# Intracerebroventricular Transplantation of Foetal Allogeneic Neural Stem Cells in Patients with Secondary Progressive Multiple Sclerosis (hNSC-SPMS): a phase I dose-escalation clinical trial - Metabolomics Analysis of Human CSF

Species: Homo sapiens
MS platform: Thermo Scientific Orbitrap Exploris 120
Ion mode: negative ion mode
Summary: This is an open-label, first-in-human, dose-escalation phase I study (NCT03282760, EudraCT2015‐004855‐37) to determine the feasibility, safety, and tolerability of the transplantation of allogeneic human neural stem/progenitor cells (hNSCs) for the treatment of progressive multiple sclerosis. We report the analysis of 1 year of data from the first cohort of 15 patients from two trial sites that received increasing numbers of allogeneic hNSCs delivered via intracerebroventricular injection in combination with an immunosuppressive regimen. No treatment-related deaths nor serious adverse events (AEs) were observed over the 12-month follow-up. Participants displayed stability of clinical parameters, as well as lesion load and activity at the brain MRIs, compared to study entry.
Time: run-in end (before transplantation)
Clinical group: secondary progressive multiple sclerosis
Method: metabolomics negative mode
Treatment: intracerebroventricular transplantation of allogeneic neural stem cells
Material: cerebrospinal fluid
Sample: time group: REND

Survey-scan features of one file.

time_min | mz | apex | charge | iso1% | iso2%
0.81 | 606.9421 | 4.3e5 | - | - | -
0.81 | 656.9106 | 2.5e5 | - | - | -
0.81 | 597.9168 | 1.6e5 | - | - | -
0.81 | 650.8992 | 1.4e5 | - | - | -
0.81 | 127.0377 | 1.1e5 | - | - | -
0.81 | 213.0856 | 1.0e5 | - | - | -
0.81 | 397.9750 | 9.3e4 | - | - | -
0.81 | 508.9644 | 7.1e5 | - | - | -
0.81 | 614.9289 | 4.5e5 | - | - | -
0.81 | 577.9207 | 2.1e5 | - | - | -
0.81 | 638.8904 | 1.7e5 | - | - | -
0.81 | 494.9488 | 1.5e5 | - | - | -
0.82 | 156.9909 | 7.1e5 | - | - | -
0.82 | 540.9130 | 7.0e5 | 1 | 13 | -
0.82 | 426.9613 | 6.4e5 | - | - | -
0.82 | 646.8774 | 3.7e5 | - | - | -
0.82 | 532.9256 | 3.7e5 | - | - | -
0.82 | 720.8934 | 2.6e5 | - | - | -
0.82 | 768.8725 | 2.2e5 | - | - | -
0.82 | 744.8545 | 2.0e5 | - | - | -
0.82 | 562.9262 | 1.9e5 | - | - | -
0.82 | 752.8415 | 1.8e5 | - | - | -
0.82 | 544.9351 | 1.7e5 | - | - | -
0.82 | 196.9833 | 1.6e5 | - | - | -
0.82 | 560.9089 | 1.4e5 | - | - | -
0.82 | 536.9192 | 1.4e5 | - | - | -
0.82 | 157.1234 | 1.2e5 | - | - | -
0.82 | 508.9385 | 1.0e5 | - | - | -
0.82 | 452.9381 | 8.7e4 | - | - | -
0.82 | 434.9486 | 1.4e6 | - | - | -
0.82 | 474.9411 | 8.5e5 | - | - | -
0.82 | 344.9582 | 6.0e5 | - | - | -
0.82 | 262.9552 | 5.6e5 | - | - | -
0.82 | 215.0328 | 5.3e5 | - | - | -
0.82 | 173.0092 | 5.2e5 | - | - | -
0.82 | 384.9508 | 4.3e5 | - | - | -
0.82 | 564.8742 | 4.1e5 | - | - | -
0.82 | 466.9539 | 4.0e5 | - | - | -
0.82 | 302.9477 | 3.4e5 | - | - | -
0.82 | 142.9986 | 3.1e5 | - | - | -
0.82 | 450.9226 | 2.9e5 | - | - | -
0.82 | 94.9806 | 2.7e5 | - | - | -
0.82 | 502.9361 | 2.7e5 | - | - | -
0.82 | 572.9182 | 2.4e5 | - | - | -
0.82 | 556.8868 | 2.3e5 | - | - | -
0.82 | 686.8698 | 2.2e5 | - | - | -
0.82 | 217.0298 | 1.8e5 | - | - | -
0.82 | 487.9307 | 1.7e5 | - | - | -
0.82 | 710.8309 | 1.6e5 | - | - | -
0.82 | 326.9663 | 1.5e5 | - | - | -
0.82 | 662.8514 | 1.4e5 | - | - | -
0.82 | 542.9287 | 1.3e5 | - | - | -
0.82 | 499.9117 | 1.2e5 | - | - | -
0.82 | 233.0303 | 1.2e5 | - | - | -
0.82 | 100.9336 | 8.6e4 | - | - | -
0.83 | 352.9454 | 1.3e6 | 1 | 7 | -
0.83 | 392.9380 | 8.5e5 | 1 | 6 | -
0.83 | 208.9859 | 5.7e5 | - | - | -
0.83 | 226.9964 | 5.7e5 | - | - | -
0.83 | 498.9023 | 3.8e5 | - | - | -
0.83 | 580.9053 | 3.5e5 | - | - | -
0.83 | 368.9194 | 3.2e5 | - | - | -
0.83 | 588.8354 | 3.2e5 | - | - | -
0.83 | 522.8634 | 2.5e5 | - | - | -
0.83 | 604.8666 | 2.4e5 | - | - | -
0.83 | 408.9119 | 2.3e5 | - | - | -
0.83 | 490.9151 | 2.1e5 | - | - | -
0.83 | 474.8838 | 2.1e5 | - | - | -
0.83 | 460.9255 | 1.9e5 | - | - | -
0.83 | 228.9935 | 1.8e5 | - | - | -
0.83 | 580.8481 | 1.6e5 | - | - | -
0.83 | 596.8794 | 1.5e5 | - | - | -
0.83 | 686.8123 | 1.3e5 | - | - | -
0.83 | 144.9754 | 1.2e5 | - | - | -
0.83 | 620.8407 | 1.0e5 | - | - | -
0.83 | 248.9395 | 1.0e5 | - | - | -
0.83 | 726.8045 | 8.2e4 | - | - | -
0.83 | 145.0619 | 7.9e4 | - | - | -
0.83 | 221.0667 | 6.9e4 | - | - | -
0.83 | 130.9442 | 6.6e4 | - | - | -
0.83 | 458.9099 | 5.9e5 | 1 | 7 | -
0.83 | 416.8993 | 4.6e5 | - | - | -
0.83 | 272.9581 | 3.5e5 | - | - | -
0.83 | 420.9330 | 2.5e5 | - | - | -
0.83 | 440.8604 | 2.1e5 | - | - | -
0.83 | 628.8278 | 2.1e5 | - | - | -
0.83 | 670.8384 | 1.9e5 | - | - | -
0.83 | 506.8321 | 1.8e5 | - | - | -
0.83 | 604.8092 | 1.7e5 | - | - | -
0.83 | 514.8761 | 1.5e5 | - | - | -
0.83 | 378.9222 | 1.5e5 | - | - | -
0.83 | 694.7995 | 1.4e5 | - | - | -
0.83 | 538.8375 | 1.4e5 | - | - | -
0.83 | 734.7921 | 1.2e5 | - | - | -
0.83 | 840.6986 | 1.2e5 | - | - | -
0.83 | 652.7892 | 1.2e5 | - | - | -
0.83 | 628.7706 | 1.1e5 | - | - | -
0.83 | 800.7638 | 1.1e5 | - | - | -
0.83 | 718.7607 | 1.1e5 | - | - | -
0.83 | 824.7240 | 9.4e4 | - | - | -
0.83 | 734.7350 | 8.4e4 | - | - | -
0.83 | 444.8943 | 8.4e4 | - | - | -
0.83 | 758.7530 | 7.7e4 | - | - | -
0.83 | 516.8684 | 7.2e4 | - | - | -
0.83 | 310.9350 | 1.1e6 | 1 | 6 | -
0.83 | 482.8711 | 3.9e5 | - | - | -
0.83 | 173.1044 | 3.4e5 | - | - | -
0.83 | 268.9244 | 3.2e5 | - | - | -
0.83 | 326.9089 | 2.5e5 | - | - | -
0.83 | 612.7965 | 2.4e5 | - | - | -
0.83 | 338.9298 | 2.1e5 | - | - | -
0.83 | 392.8806 | 1.9e5 | - | - | -
0.83 | 546.8248 | 1.8e5 | - | - | -
0.83 | 114.9803 | 1.3e5 | - | - | -
0.83 | 191.0197 | 1.3e5 | - | - | -
0.83 | 296.9193 | 1.1e5 | - | - | -
0.83 | 644.8021 | 9.4e4 | - | - | -
0.83 | 76.9590 | 8.0e4 | - | - | -
0.83 | 176.9836 | 7.5e4 | - | - | -
0.83 | 362.8910 | 7.4e4 | - | - | -
0.83 | 750.7660 | 7.0e4 | - | - | -
0.84 | 228.9318 | 1.0e6 | - | - | -
0.84 | 376.9067 | 6.9e5 | 1 | 8 | -
0.84 | 100.9856 | 6.6e5 | - | - | -
0.84 | 244.9631 | 4.2e5 | - | - | -
0.84 | 334.8962 | 4.1e5 | - | - | -
0.84 | 400.8678 | 3.9e5 | - | - | -
0.84 | 220.9446 | 3.9e5 | - | - | -
0.84 | 286.9164 | 3.3e5 | - | - | -
0.84 | 190.9550 | 2.9e5 | - | - | -
0.84 | 294.9036 | 2.4e5 | - | - | -
0.84 | 206.9499 | 1.4e5 | - | - | -
0.84 | 256.9268 | 1.3e5 | - | - | -
0.84 | 498.8449 | 1.3e5 | - | - | -
0.84 | 368.8936 | 1.2e5 | - | - | -
0.84 | 350.8700 | 1.1e5 | - | - | -
0.84 | 312.9142 | 9.7e4 | - | - | -
0.84 | 367.8818 | 8.9e4 | - | - | -
0.84 | 306.9370 | 8.6e4 | - | - | -
0.84 | 162.9601 | 1.4e6 | - | - | -
0.84 | 188.9393 | 4.4e5 | - | - | -
0.84 | 222.9368 | 4.4e5 | - | - | -
0.84 | 262.9293 | 3.1e5 | - | - | -
0.84 | 122.9676 | 2.9e5 | - | - | -
0.84 | 244.9058 | 2.4e5 | - | - | -
0.84 | 328.9012 | 1.7e5 | - | - | -
0.84 | 432.8731 | 1.6e5 | - | - | -
0.84 | 344.9323 | 1.4e5 | - | - | -
0.84 | 246.8980 | 1.1e5 | - | - | -
0.84 | 450.8966 | 1.1e5 | - | - | -
0.84 | 138.9989 | 1.1e5 | - | - | -
0.84 | 416.8419 | 1.0e5 | - | - | -
0.84 | 410.9040 | 1.0e5 | - | - | -
0.84 | 182.9232 | 8.4e4 | - | - | -
0.84 | 184.9680 | 8.0e4 | - | - | -
0.84 | 180.9521 | 8.0e4 | - | - | -
0.84 | 166.9574 | 7.8e4 | - | - | -
0.85 | 180.9262 | 2.8e5 | - | - | -
0.85 | 434.8650 | 9.5e4 | - | - | -
0.85 | 304.9399 | 1.7e5 | - | - | -
0.85 | 74.9619 | 1.7e5 | - | - | -
0.85 | 178.9340 | 1.6e5 | - | - | -
0.85 | 140.9782 | 1.3e5 | - | - | -
0.85 | 264.9263 | 8.6e4 | - | - | -
0.86 | 224.9338 | 1.2e5 | - | - | -
0.86 | 220.9187 | 7.4e4 | - | - | -
0.86 | 91.0221 | 2.4e5 | - | - | -
0.86 | 129.0193 | 7.7e4 | - | - | -
0.87 | 156.9650 | 8.5e4 | - | - | -
0.87 | 290.9451 | 7.3e4 | - | - | -
0.89 | 180.0666 | 1.1e6 | 1 | 9 | -
0.89 | 151.0262 | 3.2e5 | - | - | -
0.89 | 262.0697 | 1.3e5 | - | - | -
0.89 | 202.0486 | 7.7e4 | - | - | -
0.90 | 135.0313 | 2.1e5 | - | - | -
0.90 | 96.9697 | 1.7e5 | - | - | -
0.90 | 243.0622 | 5.0e5 | 1 | 10 | -
0.90 | 279.0389 | 1.6e5 | - | - | -
0.90 | 131.0714 | 1.4e5 | - | - | -
0.91 | 115.0401 | 1.5e5 | - | - | -
0.91 | 170.0799 | 1.1e5 | - | - | -
0.91 | 134.8947 | 4.8e5 | - | - | -
0.91 | 212.0904 | 2.5e5 | - | - | -
0.91 | 241.0121 | 1.3e5 | - | - | -
0.91 | 129.0193 | 7.4e4 | - | - | -
0.92 | 93.0206 | 1.2e5 | - | - | -
0.92 | 136.8917 | 1.5e5 | - | - | -
0.95 | 193.9631 | 1.4e5 | - | - | -
0.95 | 192.9653 | 7.2e4 | - | - | -
0.96 | 121.0296 | 8.1e4 | - | - | -
0.96 | 194.9059 | 3.3e5 | - | - | -
0.96 | 93.0207 | 1.3e5 | - | - | -
0.97 | 91.0221 | 1.7e5 | - | - | -
0.98 | 93.0207 | 1.2e5 | - | - | -
0.99 | 96.9601 | 1.7e5 | - | - | -
1.00 | 68.0142 | 1.4e5 | - | - | -
1.01 | 96.9697 | 1.5e5 | - | - | -
1.02 | 241.0180 | 8.2e4 | - | - | -
1.05 | 96.9601 | 1.8e5 | - | - | -
1.06 | 94.9251 | 8.8e4 | - | - | -
